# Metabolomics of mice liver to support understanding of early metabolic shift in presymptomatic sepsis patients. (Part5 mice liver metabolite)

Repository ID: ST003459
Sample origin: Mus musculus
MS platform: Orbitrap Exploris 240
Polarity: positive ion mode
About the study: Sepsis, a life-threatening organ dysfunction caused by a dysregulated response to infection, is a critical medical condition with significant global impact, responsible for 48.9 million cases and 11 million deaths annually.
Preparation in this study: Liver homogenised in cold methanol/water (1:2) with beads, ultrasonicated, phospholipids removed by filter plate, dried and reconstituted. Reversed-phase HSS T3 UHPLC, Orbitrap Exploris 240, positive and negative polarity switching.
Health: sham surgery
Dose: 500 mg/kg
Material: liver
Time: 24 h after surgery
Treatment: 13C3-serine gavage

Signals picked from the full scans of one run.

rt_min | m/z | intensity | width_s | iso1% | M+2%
5.85 | 382.245 | 1.9e5 | 3 | - | -
5.85 | 553.306 | 1.8e5 | 2 | - | -
5.85 | 551.250 | 1.8e5 | 3 | - | -
5.85 | 572.259 | 1.6e5 | 3 | 52 | -
5.87 | 373.244 | 1.4e6 | 3 | 17 | -
5.87 | 405.271 | 8.6e5 | 3 | 24 | -
5.87 | 157.133 | 8.3e5 | 3 | - | -
5.87 | 274.176 | 6.9e5 | 3 | - | -
5.87 | 185.128 | 5.0e5 | 3 | - | -
5.87 | 423.235 | 3.9e5 | 3 | - | -
5.87 | 610.808 | 3.6e5 | 3 | 82 | -
5.87 | 490.935 | 3.2e5 | 3 | 50 | -
5.87 | 296.158 | 2.7e5 | 3 | - | -
5.87 | 395.227 | 2.3e5 | 3 | - | -
5.87 | 303.064 | 1.9e5 | 3 | - | -
5.87 | 241.095 | 1.7e5 | 3 | - | -
5.88 | 401.287 | 3.9e5 | 4 | 24 | -
5.88 | 504.647 | 2.4e5 | 3 | 88 | -
5.88 | 380.128 | 1.7e5 | 3 | - | -
5.88 | 435.281 | 1.6e5 | 3 | - | -
5.89 | 255.131 | 1.5e6 | 3 | 10 | -
5.89 | 312.153 | 1.3e6 | 3 | - | -
5.89 | 256.850 | 7.6e5 | 3 | 43 | -
5.89 | 300.217 | 6.3e5 | 3 | - | -
5.89 | 306.145 | 5.0e5 | 3 | - | -
5.89 | 215.139 | 4.5e5 | 3 | - | -
5.89 | 201.123 | 3.0e5 | 3 | - | -
5.89 | 389.239 | 2.5e5 | 3 | - | -
5.89 | 187.144 | 2.3e5 | 3 | - | -
5.89 | 408.230 | 2.1e5 | 3 | - | -
5.89 | 328.127 | 1.7e5 | 3 | - | -
5.89 | 692.373 | 1.6e5 | 3 | - | -
5.89 | 333.075 | 1.6e5 | 3 | - | -
5.89 | 502.299 | 1.6e5 | 3 | - | -
5.90 | 417.246 | 5.5e5 | 3 | 17 | -
5.90 | 589.260 | 5.0e5 | 3 | 58 | -
5.90 | 364.719 | 2.3e5 | 2 | 42 | -
5.91 | 314.716 | 6.5e5 | 3 | - | -
5.91 | 333.192 | 6.4e5 | 3 | 24 | -
5.91 | 369.175 | 6.3e5 | 3 | - | -
5.91 | 347.192 | 6.1e5 | 3 | 15 | -
5.91 | 281.099 | 6.1e5 | 3 | - | -
5.91 | 331.198 | 4.6e5 | 3 | - | -
5.91 | 293.687 | 3.4e5 | 3 | - | -
5.91 | 269.160 | 3.3e5 | 3 | - | -
5.91 | 393.213 | 3.1e5 | 3 | - | -
5.91 | 516.212 | 2.4e5 | 4 | 22 | -
5.91 | 353.180 | 1.6e5 | 3 | - | -
5.92 | 308.197 | 1.0e6 | 3 | - | -
5.92 | 350.171 | 6.1e5 | 3 | - | -
5.92 | 253.128 | 6.0e5 | 3 | - | -
5.92 | 437.200 | 4.2e5 | 3 | - | -
5.92 | 537.306 | 2.6e5 | 3 | 88 | -
5.92 | 373.281 | 2.5e5 | 4 | - | -
5.92 | 437.250 | 2.4e5 | 3 | - | -
5.92 | 663.353 | 1.8e5 | 4 | 102 | -
5.92 | 270.155 | 1.6e5 | 3 | - | -
5.93 | 499.251 | 6.1e5 | 3 | - | -
5.93 | 279.137 | 4.6e5 | 4 | 12 | -
5.93 | 113.060 | 3.5e5 | 104 | - | -
5.93 | 242.666 | 3.4e5 | 3 | - | -
5.93 | 258.170 | 2.6e5 | 3 | - | -
5.93 | 85.065 | 2.3e5 | 3 | - | -
5.93 | 360.213 | 2.3e5 | 3 | - | -
5.93 | 304.186 | 2.2e5 | 5 | - | -
5.93 | 578.820 | 1.8e5 | 3 | 61 | -
5.93 | 522.912 | 1.8e5 | 3 | 96 | -
5.93 | 509.955 | 1.7e5 | 3 | - | -
5.93 | 469.223 | 1.6e5 | 3 | - | -
5.94 | 344.211 | 1.6e6 | 3 | 28 | -
5.94 | 548.634 | 4.4e5 | 3 | 86 | -
5.94 | 159.102 | 2.9e5 | 3 | - | -
5.94 | 278.117 | 2.8e5 | 3 | - | -
5.94 | 394.744 | 2.0e5 | 3 | 48 | -
5.94 | 327.181 | 1.8e5 | 3 | - | -
5.94 | 264.188 | 1.6e5 | 3 | - | -
5.95 | 253.152 | 9.0e5 | 3 | - | -
5.95 | 313.122 | 7.0e5 | 3 | 13 | -
5.95 | 199.144 | 5.3e5 | 3 | - | -
5.95 | 248.095 | 3.2e5 | 3 | - | -
5.95 | 386.213 | 2.8e5 | 3 | - | -
5.95 | 428.287 | 2.2e5 | 3 | - | -
5.95 | 645.876 | 1.9e5 | 3 | - | -
5.95 | 346.186 | 1.9e5 | 3 | - | -
5.95 | 388.219 | 1.6e5 | 3 | - | -
5.95 | 393.226 | 1.6e5 | 4 | - | -
5.95 | 755.077 | 1.6e5 | 3 | 119 | -
5.97 | 288.192 | 1.7e6 | 3 | 14 | -
5.97 | 361.198 | 1.4e6 | 3 | 20 | -
5.97 | 350.217 | 8.0e5 | 3 | 51 | -
5.97 | 250.094 | 7.3e5 | 3 | - | -
5.97 | 524.823 | 6.9e5 | 3 | 53 | -
5.97 | 310.174 | 5.4e5 | 3 | - | -
5.97 | 450.209 | 4.8e5 | 4 | 54 | -
5.97 | 345.214 | 3.5e5 | 3 | - | -
5.97 | 480.785 | 3.4e5 | 3 | - | -
5.97 | 540.179 | 2.6e5 | 3 | - | -
5.97 | 344.227 | 2.3e5 | 3 | - | -
5.97 | 717.876 | 1.7e5 | 3 | - | -
5.97 | 580.692 | 1.6e5 | 3 | 81 | -
5.98 | 701.438 | 1.0e6 | 3 | 89 | -
5.98 | 283.126 | 5.1e5 | 3 | - | -
5.98 | 246.145 | 4.7e5 | 3 | - | -
5.98 | 572.313 | 3.3e5 | 3 | 77 | -
5.98 | 831.421 | 2.7e5 | 3 | 40 | -
5.98 | 495.267 | 2.2e5 | 3 | 107 | -
5.98 | 268.127 | 1.9e5 | 3 | - | -
5.98 | 165.112 | 1.9e5 | 4 | - | -
5.98 | 473.572 | 1.7e5 | 3 | - | -
5.98 | 742.397 | 1.6e5 | 3 | - | -
5.98 | 185.128 | 1.6e5 | 3 | - | -
5.99 | 501.303 | 6.4e5 | 3 | 28 | -
5.99 | 708.371 | 6.2e5 | 3 | 111 | -
5.99 | 658.341 | 5.6e5 | 3 | 86 | -
5.99 | 790.878 | 4.9e5 | 3 | 77 | -
5.99 | 523.285 | 3.1e5 | 3 | 27 | -
5.99 | 643.360 | 3.0e5 | 3 | 31 | -
5.99 | 332.218 | 2.9e5 | 3 | - | -
5.99 | 542.042 | 2.6e5 | 2 | - | -
5.99 | 531.782 | 2.4e5 | 3 | - | -
5.99 | 722.053 | 2.3e5 | 2 | 121 | -
5.99 | 531.530 | 2.2e5 | 3 | 61 | -
5.99 | 541.792 | 2.2e5 | 3 | 108 | -
5.99 | 429.577 | 2.2e5 | 2 | - | -
5.99 | 197.128 | 1.9e5 | 3 | - | -
5.99 | 610.320 | 1.8e5 | 3 | - | -
6.00 | 462.238 | 1.3e6 | 3 | - | -
6.00 | 256.175 | 8.9e5 | 3 | - | -
6.00 | 133.086 | 6.6e5 | 3 | - | -
6.00 | 254.094 | 6.2e5 | 3 | - | -
6.00 | 255.131 | 5.1e5 | 3 | - | -
6.00 | 603.829 | 3.9e5 | 3 | 61 | -
6.00 | 409.172 | 3.7e5 | 3 | - | -
6.00 | 442.302 | 3.4e5 | 3 | - | -
6.00 | 503.830 | 2.8e5 | 3 | - | -
6.00 | 215.139 | 2.3e5 | 3 | - | -
6.00 | 177.112 | 2.0e5 | 3 | - | -
6.00 | 530.764 | 1.7e5 | 3 | - | -
6.00 | 368.229 | 1.6e5 | 3 | - | -
6.00 | 120.065 | 1.6e5 | 3 | - | -
6.01 | 267.134 | 1.2e6 | 3 | - | -
6.01 | 274.212 | 1.1e6 | 3 | - | -
6.01 | 251.106 | 6.8e5 | 3 | - | -
6.01 | 476.624 | 4.9e5 | 3 | 85 | -
6.01 | 714.433 | 4.4e5 | 3 | 76 | -
6.01 | 359.543 | 4.2e5 | 3 | 51 | -
6.01 | 685.615 | 4.0e5 | 3 | - | -
6.01 | 364.755 | 2.6e5 | 3 | - | -
6.01 | 359.229 | 2.2e5 | 3 | - | -
6.01 | 460.240 | 2.1e5 | 3 | - | -
6.01 | 508.237 | 2.0e5 | 3 | - | -
6.01 | 435.883 | 2.0e5 | 3 | - | -
6.01 | 518.281 | 1.7e5 | 3 | - | -
6.02 | 475.264 | 1.1e6 | 3 | 58 | -
6.02 | 219.134 | 9.3e5 | 3 | - | -
6.02 | 229.118 | 5.0e5 | 3 | - | -
6.02 | 269.111 | 4.8e5 | 3 | - | -
6.02 | 201.123 | 3.9e5 | 3 | - | -
6.02 | 317.179 | 2.9e5 | 5 | 66 | -
6.02 | 516.304 | 2.3e5 | 3 | - | -
6.02 | 685.364 | 2.2e5 | 3 | 118 | -
6.02 | 401.287 | 2.0e5 | 5 | - | -
6.02 | 347.054 | 1.7e5 | 3 | - | -
6.03 | 302.207 | 1.5e6 | 3 | 15 | -
6.03 | 434.249 | 1.2e6 | 3 | 34 | -
6.03 | 373.245 | 5.2e5 | 3 | - | -
6.03 | 69.045 | 5.2e5 | 115 | - | -
6.03 | 324.189 | 4.2e5 | 3 | - | -
6.03 | 213.160 | 4.1e5 | 3 | - | -
6.03 | 221.095 | 4.0e5 | 3 | - | -
6.03 | 450.218 | 3.9e5 | 2 | - | -
6.03 | 845.509 | 3.5e5 | 3 | - | -
6.03 | 490.268 | 3.5e5 | 4 | 60 | -
6.03 | 351.243 | 3.4e5 | 3 | 61 | -
6.03 | 293.117 | 3.1e5 | 2 | - | -
6.03 | 526.361 | 2.6e5 | 3 | 69 | -
6.04 | 491.640 | 1.1e6 | 3 | 73 | -
6.04 | 461.759 | 6.6e5 | 4 | 56 | -
6.04 | 296.158 | 6.6e5 | 3 | - | -
6.04 | 470.633 | 5.0e5 | 3 | 78 | -
6.04 | 705.446 | 4.9e5 | 3 | 73 | -
6.04 | 104.053 | 4.7e5 | 3 | - | -
6.04 | 293.153 | 4.5e5 | 5 | - | -
6.04 | 736.957 | 4.5e5 | 3 | 93 | -
6.04 | 313.186 | 3.6e5 | 4 | - | -
6.04 | 346.186 | 2.8e5 | 3 | - | -
6.04 | 375.188 | 1.9e5 | 4 | - | -
6.04 | 450.259 | 1.7e5 | 3 | - | -
6.04 | 363.170 | 1.7e5 | 3 | - | -
6.04 | 233.132 | 1.6e5 | 3 | - | -
6.06 | 388.232 | 1.9e6 | 3 | 68 | -
6.06 | 581.844 | 1.8e6 | 3 | 57 | -
6.06 | 771.405 | 7.6e5 | 3 | - | -
6.06 | 771.154 | 7.0e5 | 3 | 53 | -
6.06 | 292.133 | 6.3e5 | 3 | - | -
6.06 | 770.903 | 4.7e5 | 3 | 43 | -
6.06 | 538.214 | 4.6e5 | 3 | - | -
6.06 | 257.093 | 3.9e5 | 3 | - | -
6.06 | 559.346 | 3.0e5 | 3 | 66 | -
6.06 | 451.267 | 2.7e5 | 3 | - | -
